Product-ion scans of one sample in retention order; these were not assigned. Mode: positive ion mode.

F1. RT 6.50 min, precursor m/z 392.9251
strong (>30%): 129.1018 332.9066 338.2317 348.2356 352.2354 354.2397 358.2391 364.2428 370.2467 376.2495 382.2537
medium (5-30%): 127.0382 233.1642 312.2899 322.2318 342.2342 358.9077 360.2448 364.9097 367.2166 370.9148 388.3056

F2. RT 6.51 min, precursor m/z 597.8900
strong (>30%): 290.8971 435.8415 436.3436
medium (5-30%): 129.1012 133.0852 155.0986 177.1121 221.1372 284.8932 291.2302 426.8350 436.8436 489.8496 543.8618 588.8901 597.8967
weak (<5%): 102.0670 124.0796 312.2882 427.3340 570.8839 589.3912

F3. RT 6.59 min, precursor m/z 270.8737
strong (>30%): 129.1016
medium (5-30%): 95.0843 107.0846 109.1004 121.1003 127.0371 130.0872 132.0108 144.0435 147.1124 192.1005 193.1358 194.9893 195.9495 212.1750 222.0583 238.1523 240.1713 255.0257 257.1969 259.1609 270.8737

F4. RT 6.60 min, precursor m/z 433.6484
strong (>30%): 405.9714 415.9752 416.3093 421.9787
medium (5-30%): 129.1014 379.9677 403.9651 406.3057 409.9702 410.3031 419.9754 422.3130 424.2973 426.8358 427.3356 427.9821 428.3175 429.8364 430.2979
weak (<5%): 257.1972 430.3390 433.6505

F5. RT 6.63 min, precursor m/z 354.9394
strong (>30%): 199.1801 227.1754 245.1850
medium (5-30%): 109.1000 127.0374 129.1015 132.1017 200.1827 228.1778
weak (<5%): 95.0843 97.0997 115.0847 181.1006 246.1888 257.1979 280.1671 295.1706 330.8982 336.2437 346.1986 347.9053 352.2413

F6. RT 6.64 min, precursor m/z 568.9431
strong (>30%): 133.0852 177.1120 568.9463
medium (5-30%): 102.0664 124.0796 129.1013 144.0759 146.0929 155.0983 166.0897 188.1031 199.1246 210.1155 221.1385 232.1305 379.9681 385.2925
weak (<5%): 134.0887 168.1067 243.1508 254.1422 265.1641

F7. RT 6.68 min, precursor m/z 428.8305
strong (>30%): 410.9686 411.3031 416.9725
medium (5-30%): 129.1013 374.9629 379.9698 400.9656 401.3003 404.9652 405.2972 405.9711 414.9648 415.2985 415.9737 417.3065 417.9761 420.9698 421.9728 422.9722 423.3100 426.3056 428.8332

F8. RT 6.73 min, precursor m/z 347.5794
strong (>30%): 129.1015 320.9005 321.2350 330.9036 331.2380 336.9073
medium (5-30%): 95.0842 127.0379 130.0855 147.1121 275.2079 298.1992 304.2014 313.2061 314.8968 315.2313 320.2120 324.8982 325.2339 325.9066 335.9106 337.2385

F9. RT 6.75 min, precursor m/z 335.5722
strong (>30%): 129.1013
medium (5-30%): 95.0844 109.1001 116.0693 127.0383 130.1044 257.1971 283.2021 293.2047 320.8970 321.2305 327.2336 330.8986 331.2334

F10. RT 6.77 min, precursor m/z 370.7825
strong (>30%): 129.1014 362.2728 370.7857
medium (5-30%): 95.0846 130.0854 147.1123 195.1488 212.1753 250.1836 257.1966 258.1816 268.1656 275.2076 285.1920 310.2738 353.2668 353.7688 362.7747 363.2759
weak (<5%): 101.1062 109.1001 361.7809

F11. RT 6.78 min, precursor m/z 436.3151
strong (>30%): 409.9714 410.3063 419.9750 420.3088 425.9801
medium (5-30%): 129.1020 257.1966 385.2910 388.3058 413.9724 414.3009 414.9679 415.9736 417.2906 418.9720 423.2922 424.3067 426.3134 427.9819 431.9817 432.2965 432.7958

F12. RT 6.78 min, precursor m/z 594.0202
strong (>30%): 102.0664 124.0804 133.0849 177.1121 199.1253 370.7874 448.8500 449.3498 449.8514
medium (5-30%): 155.0979 221.1384 243.1511 265.1645 371.2833 388.3092 490.6703 581.9556 582.4619 590.4370 590.9574 591.4344 591.4615

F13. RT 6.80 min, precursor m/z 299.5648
strong (>30%): 129.1015 257.1966
medium (5-30%): 95.0844 101.1063 109.1002 130.0857 130.1047 147.1125 240.1703 258.1916 266.2025 266.7041 274.8774 275.2079 276.2097 280.8812 281.2147 285.8873
weak (<5%): 133.1006 270.2053 279.8827 293.8989

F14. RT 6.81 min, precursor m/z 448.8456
strong (>30%): 448.8488
medium (5-30%): 129.1013 142.0856 147.1122 213.1597 257.1973 439.8430 440.3443
weak (<5%): 95.0839 101.1058 114.0905 130.0852 266.2026 275.2078 322.7448 326.2430 338.3045 385.2921 403.3017 436.8068 437.3080 440.8455

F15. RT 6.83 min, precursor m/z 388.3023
strong (>30%): 120.0799 233.1645 245.1855 261.1595 388.3053
medium (5-30%): 129.1017 234.1678 262.1627 382.3020 385.2924 385.7933
weak (<5%): 121.0834 132.1014 246.1886 257.1964 294.8914 376.7796 382.9674

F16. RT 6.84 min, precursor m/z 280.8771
strong (>30%): 129.1013 220.0880
medium (5-30%): 95.0842 192.0932 203.0853 205.1003 221.0918 235.1111 257.1968 263.1064 274.8766 275.2076
weak (<5%): 101.1064 109.1007 115.0854 147.1123 193.0980 204.0922 231.0802 236.1151 266.2032 280.8798

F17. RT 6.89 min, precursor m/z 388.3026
strong (>30%): 388.3056
medium (5-30%): 129.1017 233.1646 382.3021 385.2923 385.7940
weak (<5%): 95.0845 120.0797 245.1862 257.1972 261.1598 294.8931 295.2264 363.9486 368.2841 374.2910 376.7800 377.2828 378.2921 382.9684 383.3010 386.2956

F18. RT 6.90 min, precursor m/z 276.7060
strong (>30%): 129.1012 144.0438 192.0936 220.0881
medium (5-30%): 95.0838 111.9845 116.0483 129.9947 145.0476 191.0855 203.0853 205.1009 235.1112 257.1968
weak (<5%): 105.0689 109.1004 115.0538 130.1045 202.0770 204.0932 231.0839 240.1686

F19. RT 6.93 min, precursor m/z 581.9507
strong (>30%): 581.9548
medium (5-30%): 129.1015 133.0850 364.7862 385.2911
weak (<5%): 144.0756 146.0918 166.0898 177.1116 188.1017 221.1373 257.1973 303.0990 356.2736 365.2877 366.3364 371.7941 386.2932 388.3044 441.8365 540.3534 573.4406

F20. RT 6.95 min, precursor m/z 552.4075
strong (>30%): 102.0663 124.0801 133.0854 144.0763 166.0896 177.1119
medium (5-30%): 117.0909 129.1019 146.0928 155.0990 168.1065 185.1653 186.1679 188.1029 210.1160 213.1590 214.1621 221.1379 232.1301 313.2319 426.3135 427.3181

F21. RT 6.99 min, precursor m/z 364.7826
strong (>30%): 129.1018 356.2733 356.7755 364.7863
medium (5-30%): 97.0999 130.0859 147.1120 195.1478 212.1757 243.1765 257.1962 258.1820 268.1661 275.2074 280.2633 285.1899 298.2744 347.2681 355.7788 357.2750
weak (<5%): 130.1039 347.7682

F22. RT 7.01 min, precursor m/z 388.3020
strong (>30%): 388.3058
medium (5-30%): 129.1012 294.8915 382.3030 385.2926 385.7942
weak (<5%): 95.0847 130.1039 257.1970 295.2278 308.9748 370.2843 374.2906 376.7796 376.9594 377.2775 378.2910 378.7585 382.9672 383.3036 384.3037 386.2952

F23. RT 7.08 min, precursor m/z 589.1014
strong (>30%): 102.0662 124.0799 133.0853 146.0932 177.1120 221.1383
medium (5-30%): 117.0901 131.0687 144.0767 155.0985 166.0898 168.1070 175.0959 188.1033 190.1201 199.1251 212.1326 243.1511 265.1646 452.8203 586.4519 587.4564

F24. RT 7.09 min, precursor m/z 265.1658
strong (>30%): 95.0841 100.0745 129.1027 143.0588 210.1021 220.0885 238.0962
medium (5-30%): 97.9676 107.0842 115.0549 120.0797 121.1005 130.0880 147.1107 164.0730 176.0527 192.0939 193.1007 203.0856 221.0969 232.1383 249.1782

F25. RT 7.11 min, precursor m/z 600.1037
strong (>30%): 326.2434
medium (5-30%): 133.0853 327.2468 439.3272 440.3304
weak (<5%): 102.0666 124.0800 155.0983 177.1119 213.1592 221.1382 328.2488

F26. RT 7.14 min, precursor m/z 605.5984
strong (>30%): 102.0660 124.0796 133.0853 146.0922 155.0984 177.1115 221.1364 326.2444 327.2469 328.2498
medium (5-30%): 117.0898 144.0750 168.1061 188.1038 190.1190 199.1240 243.1543 265.1648 439.3303 441.3342 452.8224 453.3206

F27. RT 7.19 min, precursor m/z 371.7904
strong (>30%): 129.1016 363.2806 371.7938
medium (5-30%): 130.0856 147.1124 195.1489 212.1754 250.1837 257.1970 258.1808 268.1652 275.2076 285.1922 312.2899 354.2751 354.7773 363.7823 364.2840
weak (<5%): 97.1001 276.2104 294.2791 362.7890

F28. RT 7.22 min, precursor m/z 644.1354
strong (>30%): 102.0665 124.0791 133.0850 146.0933 155.0987 177.1122 221.1378 326.2439
medium (5-30%): 117.0919 131.0698 168.1064 188.1021 199.1242 243.1516 265.1649 279.8403 309.1928 327.2486 371.7940 372.2943 439.3264 440.3335

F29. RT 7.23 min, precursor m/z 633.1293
strong (>30%): 102.0671 133.0853 177.1124
medium (5-30%): 117.0889 124.0799 136.0746 144.0767 146.0938 155.0984 166.0890 168.1072 178.1156 199.1245 210.1162 221.1374 227.1750 265.1645 277.1547 371.7897 390.2379 397.2790 510.3637

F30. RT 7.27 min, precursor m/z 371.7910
strong (>30%): 129.1015 363.2809 371.7935
medium (5-30%): 130.0865 147.1128 195.1487 212.1747 250.1842 257.1978 268.1672 275.2074 285.1933 312.2881 354.2776 354.7789 362.7860 363.7823 364.2822
weak (<5%): 95.0840 101.1062 111.1155 130.1035

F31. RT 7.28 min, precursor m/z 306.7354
strong (>30%): 129.1014 275.2076
medium (5-30%): 95.0844 101.1062 109.1002 123.1160 130.0856 130.1045 147.1121 242.1867 257.1971 258.1824 297.7336 306.7384
weak (<5%): 97.0998 119.0851 133.1001 165.1647 189.1631 191.0856 276.2101 298.2346

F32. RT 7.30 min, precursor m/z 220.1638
strong (>30%): 105.0690 114.0923 122.0958 134.0376 134.9560 150.1299 191.0860 192.0927 193.0978
medium (5-30%): 100.0749 107.0499 115.0552 123.0986 133.9477 136.1140 138.9985 145.0642 146.0593 179.0469 193.0157 197.0468 213.1612

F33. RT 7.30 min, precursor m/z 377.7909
strong (>30%): 372.7601
medium (5-30%): 111.1156 128.0701 129.1015 130.0858 147.1122 225.1234 257.1963 298.2716 306.7397 330.7374 339.7428 340.2449 345.7422 353.2190 354.7490 363.7544 364.2551 369.2802 373.2615 373.7619 377.7947

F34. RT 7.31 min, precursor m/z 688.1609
strong (>30%): 124.0801 133.0851 155.0988 177.1116 221.1377 326.2426 439.3264
medium (5-30%): 102.0661 117.0901 146.0925 166.0908 168.1069 188.1031 190.1199 199.1247 210.1164 232.1290 243.1504 254.1409 265.1634 309.1908 327.2470

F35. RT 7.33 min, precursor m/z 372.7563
strong (>30%): 129.1012 356.7466 363.2819 365.7518
medium (5-30%): 95.0845 129.0542 130.0856 147.1125 211.1091 225.1213 275.2094 276.2077 298.2749 332.7366 347.7415 357.2474 363.7567 364.2873 366.2548 366.7543 369.2869 370.2895

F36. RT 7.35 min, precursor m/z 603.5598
strong (>30%): 102.0664 124.0799 133.0852 146.0931 155.0984 177.1119 221.1381
medium (5-30%): 117.0903 131.0696 134.0885 144.0763 166.0900 168.1066 175.0964 188.1025 190.1196 199.1251 210.1161 232.1294 243.1509 265.1644 309.1896

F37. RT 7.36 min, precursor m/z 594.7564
strong (>30%): 102.0663 124.0800 133.0852 146.0931 155.0986 177.1121
medium (5-30%): 117.0902 131.0689 134.0880 144.0760 166.0901 168.1068 188.1026 190.1191 199.1249 210.1161 221.1384 243.1510 265.1642 309.1905 310.1072 358.2169

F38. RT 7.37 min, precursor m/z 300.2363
strong (>30%): 129.1012
medium (5-30%): 95.0840 109.0995 115.0857 123.1149 130.0860 130.1051 133.0979 147.1134 223.9425 240.1705 243.1814 257.1970 266.2020 275.2066 290.2759 290.7246 294.2381 300.2391
weak (<5%): 97.1004 101.1076 193.1320

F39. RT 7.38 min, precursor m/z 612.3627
strong (>30%): 102.0664 124.0797 133.0853 146.0932 155.0983 177.1121
medium (5-30%): 117.0906 144.0764 166.0900 168.1069 188.1034 190.1194 199.1251 221.1382 243.1510 265.1651 302.1499 312.1339 340.2595 453.3438 610.0054 610.3401

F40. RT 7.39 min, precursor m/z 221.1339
strong (>30%): 191.0860 192.0930
medium (5-30%): 96.0435 97.0647 97.9676 102.9287 103.0524 105.0322 117.0547 120.0791 129.1011 130.0843 134.9552 165.0846 178.9411 179.0812 189.0718 190.0757 193.0954 202.0760 203.0848 219.0800

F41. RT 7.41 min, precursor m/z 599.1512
strong (>30%): 102.0659 124.0800 133.0852 146.0933 155.0984 177.1120
medium (5-30%): 117.0900 134.0885 144.0761 166.0896 168.1063 178.1150 188.1027 190.1197 199.1252 210.1167 221.1380 232.1294 243.1523 254.1444 265.1644
weak (<5%): 131.0707

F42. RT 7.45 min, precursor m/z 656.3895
strong (>30%): 133.0852 177.1122 326.2439 439.3274
medium (5-30%): 102.0665 117.0899 124.0798 144.0763 146.0932 155.0985 166.0899 168.1065 190.1200 199.1253 210.1161 221.1382 243.1511 265.1650 327.2471 440.3311
weak (<5%): 131.0699 188.1032

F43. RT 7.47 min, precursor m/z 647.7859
strong (>30%): 102.0668 124.0798 133.0854 177.1121 221.1386 298.2130 312.2278
medium (5-30%): 144.0760 146.0936 155.0986 166.0902 168.1072 188.1028 199.1254 210.1158 232.1290 243.1520 265.1653 313.2314 384.8024 411.2968 524.3806

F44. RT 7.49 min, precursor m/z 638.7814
strong (>30%): 102.0662 124.0802 133.0853 177.1120 367.1361 384.8017
medium (5-30%): 117.0907 144.0762 146.0931 155.0984 166.0903 168.1062 188.1035 190.1192 199.1255 210.1160 221.1382 243.1513 265.1655 368.1409 385.3030 530.2603

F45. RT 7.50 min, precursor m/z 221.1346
strong (>30%): 105.0693 191.0857 192.0918
medium (5-30%): 103.0532 112.0779 115.0540 118.0649 134.9565 135.0410 135.9245 136.0892 137.0693 148.0367 150.0996 153.0491 165.0702 170.0572 179.1520 189.0727 190.0773 191.1239 193.0919

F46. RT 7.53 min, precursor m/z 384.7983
strong (>30%): 129.1018 376.2882 379.7672 384.8016
medium (5-30%): 105.0321 130.0857 147.1125 212.1760 250.1837 257.1964 275.2067 312.2884 346.7512 347.2520 353.2172 361.7568 367.2836 370.7619 371.2639 376.7905 380.2682 383.2291

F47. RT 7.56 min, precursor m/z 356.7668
strong (>30%): 129.1017 220.0876 275.2097 348.2545 356.7700
medium (5-30%): 95.0838 101.1058 127.0390 130.0860 147.1110 155.0709 205.0995 212.1771 235.1115 257.1981 263.1061 276.2292 282.2408 285.1918 339.2518 339.7454 341.2523

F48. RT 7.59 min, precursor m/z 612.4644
strong (>30%): 102.0664 124.0798 133.0854 177.1122
medium (5-30%): 111.0715 117.0886 131.0689 134.0880 144.0765 146.0928 155.0988 166.0906 168.1068 190.1203 221.1383
weak (<5%): 115.0740 188.1022 210.1169 275.2072 326.2434 340.2592 612.4661

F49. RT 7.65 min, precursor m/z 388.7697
strong (>30%): 129.1024 136.9725 346.7509 370.7643 378.7596 379.2587 379.7680 380.2693
medium (5-30%): 95.0834 134.9550 147.1123 149.0216 178.9474 308.9755 312.2910 352.7501 361.7549 369.7557 383.2287 383.7927 385.2936 386.2927

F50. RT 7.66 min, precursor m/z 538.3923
strong (>30%): 102.0666 124.0798 133.0850
medium (5-30%): 129.1028 134.0889 144.0756 146.0931 155.0991 168.1075 177.1113 199.1236
weak (<5%): 111.0713 113.0586 117.0894 130.0826 159.1006 166.0893 178.1172 187.0953 188.1004 196.1321 221.1355

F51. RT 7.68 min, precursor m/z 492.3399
strong (>30%): 102.0667 124.0798 129.1020 133.0855 147.1119 492.3422
medium (5-30%): 116.0538 128.1063 130.0857 144.0753 146.0937 155.0969 156.1006 177.1112 241.1895 300.2315 307.7457 308.2466 318.2436 388.2902 489.3039 490.3067

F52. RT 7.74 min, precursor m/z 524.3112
strong (>30%): 102.0666 124.0796 133.0852 146.0933 177.1125
medium (5-30%): 111.0714 117.0901 129.1002 131.0692 134.0895 144.0749 147.1124 155.0986 166.0904 168.1058 188.1040 210.1161 221.1376 246.1865 524.3131
weak (<5%): 104.0513 199.1239

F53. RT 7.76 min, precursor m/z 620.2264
strong (>30%): 102.0666 124.0799 133.0852 177.1120
medium (5-30%): 117.0911 131.0696 134.0883 144.0764 146.0931 155.0984 166.0898 168.1070 188.1020 210.1160 221.1375
weak (<5%): 111.0717 113.0592 115.0741 129.1011 190.1187 199.1265 254.1432

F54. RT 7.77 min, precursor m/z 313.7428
strong (>30%): 129.1017 147.1127 275.2083 313.7458
medium (5-30%): 95.0844 101.1061 105.0688 109.1002 130.0853 130.1032 171.1493 185.0619 228.1700 258.1809 276.2119 304.7413 305.2427
weak (<5%): 105.0333 121.1002 188.1421 217.1927 257.1984

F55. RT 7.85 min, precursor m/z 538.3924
strong (>30%): 102.0663 124.0796 133.0856 392.7758 393.2771
medium (5-30%): 111.0717 117.0905 129.1023 131.0699 142.0874 144.0763 146.0924 155.0981 166.0900 168.1070 177.1123 210.1130 353.2167 360.2612 374.7610 383.7692 393.7810

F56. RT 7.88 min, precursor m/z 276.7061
strong (>30%): 114.0903 150.1297 185.1652 192.0936 213.1598 220.0887
medium (5-30%): 129.1009 142.0869 147.1120 182.1161 191.0859 196.1330 203.0853 205.1012 221.0935 235.1113 258.1833
weak (<5%): 110.9890 115.0536 131.1169 186.1707 257.1980

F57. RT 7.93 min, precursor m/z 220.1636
strong (>30%): 105.0694 114.0911 191.0855 192.0925
medium (5-30%): 105.0299 122.0943 131.1169 133.1084 134.9568 145.1021 147.0494 153.0499 157.0725 164.9728 178.0763 185.1656 193.1015 202.0763 203.0845 204.0932 209.0118 218.1188

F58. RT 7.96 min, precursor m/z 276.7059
strong (>30%): 220.0878
medium (5-30%): 114.0903 129.1008 150.1292 185.1646 192.0933 196.1321 203.0846 205.1010 213.1596 235.1114 258.1813
weak (<5%): 115.0541 142.0863 157.0646 190.0780 191.0857 202.0768 204.0920 219.0799 220.1662 231.0800

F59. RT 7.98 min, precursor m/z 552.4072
strong (>30%): 102.0664 124.0799 133.0853 196.1331 326.2438
medium (5-30%): 111.0714 115.0746 117.0895 142.0848 144.0755 146.0925 155.0977 166.0895 177.1122 185.1641 188.1020 197.1367 213.1600 221.1382 327.2479 439.3284 552.4121

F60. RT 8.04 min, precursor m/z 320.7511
strong (>30%): 129.1018 147.1121 245.0786 275.2072 320.7541
medium (5-30%): 95.0844 101.1057 109.1006 130.0857 130.1041 133.1003 193.1341 195.1502 225.1233 242.1879 246.0818 258.1813 265.1716 273.1432 274.1766 311.7496 312.2504

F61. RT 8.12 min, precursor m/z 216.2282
strong (>30%): 189.0705 191.0857 192.0922
medium (5-30%): 95.0832 101.0386 105.0684 109.0987 115.0532 118.9204 122.0941 126.0921 133.9096 134.9576 149.0296 161.9563 166.0817 190.0771 192.0484 193.0997 198.2204 201.0771 204.9693

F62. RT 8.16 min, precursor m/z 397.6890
strong (>30%): 341.1500 390.3043 397.6923
medium (5-30%): 129.1014 130.0643 130.0856 147.1123 250.1827 275.1107 275.2082 284.1158 318.1477 341.6502 381.2988 386.2751 388.6888 390.8063 391.3078
weak (<5%): 258.1807 268.1661 285.1934 375.6787

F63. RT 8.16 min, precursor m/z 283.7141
strong (>30%): 192.0931 220.0882
medium (5-30%): 100.1107 193.0962 202.0764 203.0856 204.0919 205.1014 221.0922 235.1113
weak (<5%): 129.1028 157.1382 191.0860 206.1034 219.0793 222.0958 231.0823

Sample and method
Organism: Photorhabdus or Xenorhabdus
Acquired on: impact
Preparation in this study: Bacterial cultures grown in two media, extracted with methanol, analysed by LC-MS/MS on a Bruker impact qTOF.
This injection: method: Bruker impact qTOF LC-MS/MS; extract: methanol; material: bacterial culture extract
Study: PhotoXeno Thai screen
Keywords: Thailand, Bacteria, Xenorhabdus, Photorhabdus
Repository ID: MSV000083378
